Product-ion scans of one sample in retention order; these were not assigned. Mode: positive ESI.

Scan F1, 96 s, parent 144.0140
DOMINANT, above 50% of base peak | 112.990
MAJOR, 20-50% | 111.982 / 144.014
MINOR, 5-20% | 113.994 / 126.001
TRACE, below 5% | 114.989

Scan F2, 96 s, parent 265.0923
DOMINANT, above 50% of base peak | 123.042
MAJOR, 20-50% | 122.033
MINOR, 5-20% | 80.998 / 174.073 / 220.067 / 237.095 / 265.091
TRACE, below 5% | 191.100 / 263.072

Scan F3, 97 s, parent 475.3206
DOMINANT, above 50% of base peak | 249.136
MAJOR, 20-50% | 251.075
MINOR, 5-20% | 250.139

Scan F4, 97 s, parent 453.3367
DOMINANT, above 50% of base peak | 227.152
MAJOR, 20-50% | 100.070 / 209.140
MINOR, 5-20% | 228.156 / 249.135
TRACE, below 5% | 453.332

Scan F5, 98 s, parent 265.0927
DOMINANT, above 50% of base peak | 123.041
MAJOR, 20-50% | 122.034
MINOR, 5-20% | 82.006 / 115.005 / 124.045 / 174.073 / 191.101 / 220.065 / 237.096 / 265.093
TRACE, below 5% | 138.062 / 186.075

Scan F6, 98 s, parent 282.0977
DOMINANT, above 50% of base peak | 123.042 / 124.049
MAJOR, 20-50% | 110.032
MINOR, 5-20% | 137.047 / 139.062 / 144.015 / 204.089 / 221.118 / 249.115 / 253.091
TRACE, below 5% | 122.036 / 147.054

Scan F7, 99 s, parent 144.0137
DOMINANT, above 50% of base peak | 112.990
MAJOR, 20-50% | 111.983 / 144.013
MINOR, 5-20% | 126.000
TRACE, below 5% | 113.994

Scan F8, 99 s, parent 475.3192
DOMINANT, above 50% of base peak | 249.137
MAJOR, 20-50% | 251.075
MINOR, 5-20% | 250.140 / 252.078
TRACE, below 5% | 475.325

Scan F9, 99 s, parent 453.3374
DOMINANT, above 50% of base peak | 227.153
MAJOR, 20-50% | 100.071 / 209.140
MINOR, 5-20% | 228.154 / 249.136
TRACE, below 5% | 225.086

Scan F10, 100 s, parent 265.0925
DOMINANT, above 50% of base peak | 123.042
MAJOR, 20-50% | 122.033 / 265.094
MINOR, 5-20% | 163.064 / 191.099 / 220.067
TRACE, below 5% | 150.068 / 174.070 / 186.068 / 237.097

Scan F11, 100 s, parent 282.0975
DOMINANT, above 50% of base peak | 123.042
MAJOR, 20-50% | 110.031 / 124.049 / 253.092
MINOR, 5-20% | 82.007 / 122.034 / 137.047 / 139.064 / 144.012 / 147.059 / 148.062 / 221.117
TRACE, below 5% | 109.025 / 125.055 / 222.118

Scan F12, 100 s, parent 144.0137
DOMINANT, above 50% of base peak | 112.990
MAJOR, 20-50% | 111.982 / 144.014
MINOR, 5-20% | 113.996 / 126.000
TRACE, below 5% | 91.011

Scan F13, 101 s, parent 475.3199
DOMINANT, above 50% of base peak | 249.137
MAJOR, 20-50% | 251.075
MINOR, 5-20% | 250.141

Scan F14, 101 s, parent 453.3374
DOMINANT, above 50% of base peak | 227.152
MAJOR, 20-50% | 100.070 / 209.140
MINOR, 5-20% | 228.156 / 249.137

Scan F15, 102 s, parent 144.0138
DOMINANT, above 50% of base peak | 112.990
MAJOR, 20-50% | 111.981 / 144.013
MINOR, 5-20% | 113.994 / 126.000 / 128.013
TRACE, below 5% | 98.986

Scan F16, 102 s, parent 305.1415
DOMINANT, above 50% of base peak | 305.141
MAJOR, 20-50% | 158.049
MINOR, 5-20% | 100.070 / 122.038 / 123.042 / 128.031 / 147.044 / 227.150 / 263.882 / 303.128
TRACE, below 5% | 97.023 / 107.044 / 109.063 / 111.005 / 120.041 / 139.041 / 145.051 / 151.041 / 157.067 / 159.086 / 160.021 / 175.952 / 187.086 / 244.097 / 261.069 / 265.879 / 286.177 / 288.106

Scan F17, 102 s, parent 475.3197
DOMINANT, above 50% of base peak | 249.137 / 251.076
MINOR, 5-20% | 250.142 / 252.076 / 475.325

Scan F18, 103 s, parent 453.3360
DOMINANT, above 50% of base peak | 227.153
MAJOR, 20-50% | 100.070 / 249.137
MINOR, 5-20% | 122.033 / 209.141 / 225.086 / 227.105 / 228.155 / 252.105
TRACE, below 5% | 101.073 / 137.059 / 186.044 / 210.142 / 251.104

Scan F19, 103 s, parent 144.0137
DOMINANT, above 50% of base peak | 112.991
MAJOR, 20-50% | 111.982 / 126.001 / 144.013
MINOR, 5-20% | 96.961
TRACE, below 5% | 113.993 / 118.026

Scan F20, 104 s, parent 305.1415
DOMINANT, above 50% of base peak | 305.141
MINOR, 5-20% | 97.024 / 110.031 / 123.040 / 128.034 / 140.037 / 158.050 / 303.120 / 303.156
TRACE, below 5% | 86.999 / 95.043 / 107.046 / 149.058 / 161.035 / 163.080 / 164.042 / 165.022 / 186.103 / 190.098 / 191.079 / 197.045 / 199.085 / 201.079 / 228.036 / 229.026 / 234.129 / 257.077 / 263.879

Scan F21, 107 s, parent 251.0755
DOMINANT, above 50% of base peak | 210.045 / 220.054 / 251.076
MAJOR, 20-50% | 179.022
MINOR, 5-20% | 135.031 / 165.017 / 183.030 / 192.032 / 211.047 / 212.042 / 221.057 / 234.045
TRACE, below 5% | 152.007 / 178.016 / 219.047

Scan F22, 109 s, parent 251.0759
DOMINANT, above 50% of base peak | 210.045 / 220.054 / 251.075
MAJOR, 20-50% | 179.022
MINOR, 5-20% | 165.017 / 178.015 / 183.032 / 192.033 / 211.050 / 221.058
TRACE, below 5% | 180.030

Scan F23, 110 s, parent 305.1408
DOMINANT, above 50% of base peak | 305.141
MAJOR, 20-50% | 158.050
MINOR, 5-20% | 122.033 / 123.040 / 128.036 / 136.040
TRACE, below 5% | 111.003 / 134.050 / 144.013 / 146.061 / 161.067 / 172.068 / 173.072 / 180.183 / 181.065 / 187.085 / 209.077 / 216.061 / 216.118 / 216.971 / 239.129 / 257.076 / 263.887 / 287.125 / 289.125 / 292.160 / 303.123

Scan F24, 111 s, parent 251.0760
DOMINANT, above 50% of base peak | 210.045 / 220.054 / 251.076
MAJOR, 20-50% | 179.023 / 192.032
MINOR, 5-20% | 135.031 / 180.026 / 183.030 / 211.049 / 221.057
TRACE, below 5% | 152.008 / 178.016 / 234.047

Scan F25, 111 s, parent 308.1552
DOMINANT, above 50% of base peak | 158.049
MAJOR, 20-50% | 308.157
MINOR, 5-20% | 98.019 / 116.032 / 128.034 / 140.036 / 151.030 / 204.098 / 306.148
TRACE, below 5% | 135.044 / 145.068 / 159.050

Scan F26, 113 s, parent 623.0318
DOMINANT, above 50% of base peak | 540.003 / 623.031
MAJOR, 20-50% | 393.961 / 477.984 / 558.014
MINOR, 5-20% | 289.926 / 331.941 / 351.947 / 413.967 / 415.965 / 455.980 / 457.978 / 475.988 / 541.004
TRACE, below 5% | 353.944 / 373.953 / 478.984

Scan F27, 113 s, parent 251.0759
DOMINANT, above 50% of base peak | 210.045 / 220.054 / 251.075
MAJOR, 20-50% | 179.023 / 192.032
MINOR, 5-20% | 178.017 / 183.030 / 211.049 / 221.057
TRACE, below 5% | 135.033 / 152.008 / 212.042 / 233.064

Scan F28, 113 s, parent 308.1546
DOMINANT, above 50% of base peak | 158.050
MAJOR, 20-50% | 308.157
MINOR, 5-20% | 98.018 / 110.020 / 116.032 / 128.034 / 140.035 / 159.051 / 306.140
TRACE, below 5% | 86.014 / 91.010 / 119.047

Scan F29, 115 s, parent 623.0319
DOMINANT, above 50% of base peak | 540.004 / 623.032
MAJOR, 20-50% | 475.988 / 477.984 / 558.015
MINOR, 5-20% | 289.926 / 331.939 / 351.947 / 393.960 / 413.967 / 415.964 / 455.980 / 457.975 / 541.005
TRACE, below 5% | 287.930 / 353.942 / 478.987 / 559.016

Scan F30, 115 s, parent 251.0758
DOMINANT, above 50% of base peak | 210.045 / 220.054 / 251.076
MAJOR, 20-50% | 179.022
MINOR, 5-20% | 180.027 / 183.030 / 192.032 / 211.048 / 221.057 / 234.049
TRACE, below 5% | 147.020 / 152.009 / 212.042

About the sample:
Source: Pseudo-nitzschia multistriata
Acquired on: impact HD
Extract: methanol; C18 solid phase extraction
Material: culture supernatant (exometabolome)
Study: Pseudo-nitzschia multistriata
Tags: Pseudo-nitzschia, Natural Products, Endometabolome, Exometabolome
